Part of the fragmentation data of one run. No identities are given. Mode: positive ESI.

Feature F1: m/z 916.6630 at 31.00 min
93.0545/3
95.0836/5
99.0461/3
117.0871/7
270.1115/4
309.2785/100
310.2832/88
311.2878/35
312.2852/8
335.2845/4
353.3132/4
354.2982/3
385.2681/5
432.3307/3
447.8154/3
527.3375/3
549.3041/7
560.5693/4
577.5791/7
901.6309/10
902.6458/5

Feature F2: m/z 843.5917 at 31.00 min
113.0620/27
133.0836/100
134.0851/34
274.1751/25
309.1926/33
313.3107/47
317.6922/26
328.7560/24
330.1549/35
334.7570/33
341.7813/32
358.3459/31
365.7559/45
387.2933/24
404.7662/39
441.3089/30
471.0944/24
497.1453/24
727.0335/28
835.0978/26
836.0663/42
843.5931/59

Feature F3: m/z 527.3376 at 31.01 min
99.0414/10
101.0624/9
105.0690/100
109.1039/20
133.0912/20
271.2554/8
310.1184/8
327.2002/43
328.1956/17
354.2017/20
355.2204/10
357.2032/12
361.2098/8
434.2568/12
481.4372/8
507.3902/8
509.3935/9
511.3224/8
524.5257/45
525.3027/18
525.5172/42
527.3355/24

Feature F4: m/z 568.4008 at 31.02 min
117.0939/11
284.3047/6
309.1922/10
337.2182/6
347.2274/6
357.3306/10
369.2286/8
370.2029/6
371.2340/28
372.2317/10
377.3031/10
379.1266/7
383.2361/7
397.2396/8
399.2378/13
400.2509/8
401.2503/7
552.2214/7
565.6011/16
566.2345/25
566.3758/7
566.6178/100

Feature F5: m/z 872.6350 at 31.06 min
133.0934/3
295.6875/3
309.2787/100
310.2813/92
311.2850/17
330.1582/3
335.2798/7
347.2561/5
371.3347/6
544.8259/3
545.4356/6
583.2767/3
587.3703/4
760.2064/3
856.6025/23
857.6229/6
872.6309/7

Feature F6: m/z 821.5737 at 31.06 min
117.0929/26
133.0850/77
309.1842/51
311.2803/25
313.3080/100
347.2607/55
362.2549/28
364.2820/37
364.7726/30
386.8115/27
407.8126/28
409.3320/26
423.3187/38
475.1911/26
483.3546/28
520.3593/29
701.4194/28
806.6149/32
813.0532/64
813.5632/85
814.0447/46
816.0184/33

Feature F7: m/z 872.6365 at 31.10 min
95.0804/5
309.2784/100
310.2788/84
311.2830/13
354.3170/4
367.2648/3
423.3029/3
715.4944/3
856.6216/17
857.5991/13
858.6219/5
872.6342/8

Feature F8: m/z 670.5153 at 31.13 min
283.2644/100
284.2690/20
285.2685/3
653.4838/22
654.4893/8
668.4415/3
670.5105/40

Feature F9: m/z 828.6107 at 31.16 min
309.2803/100
310.2810/52
311.2878/5
439.1394/5
811.5794/9
812.5845/17
813.5900/4
828.6041/60

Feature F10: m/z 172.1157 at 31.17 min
93.0555/31
116.0408/22
118.1004/36
130.0635/100
130.1577/41

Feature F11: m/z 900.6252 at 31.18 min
105.0676/75
271.1373/64
298.1533/64
330.1499/100
337.1476/57
347.2292/59
353.7432/60
357.7703/57
375.7029/63
402.2081/58
413.3694/58
479.5075/56
485.2793/56
498.2296/54
511.4071/59
515.4355/54
521.3588/54
535.3009/65
536.3652/58
631.4197/64
749.9854/54
841.6617/58

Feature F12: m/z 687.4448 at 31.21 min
341.2051/5
371.2522/4
372.2517/3
385.2688/4
387.2790/32
388.2830/8
389.2825/2
397.2596/3
518.3571/2
540.3365/18
541.3405/7
542.3513/3
570.3832/13
571.3866/6
572.3983/10
573.4003/4
657.3967/10
658.3935/6
672.4146/3
673.4213/3
685.4093/4
687.4429/100

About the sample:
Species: Bacteria (unidentified marine isolate)
MS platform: micrOTOF-Q II
Insecticidal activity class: C
Medium: A1 liquid medium
Method: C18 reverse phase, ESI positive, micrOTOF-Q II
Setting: cnidarian-associated
Material: bacterial culture extract
Extract: ethyl acetate
Study: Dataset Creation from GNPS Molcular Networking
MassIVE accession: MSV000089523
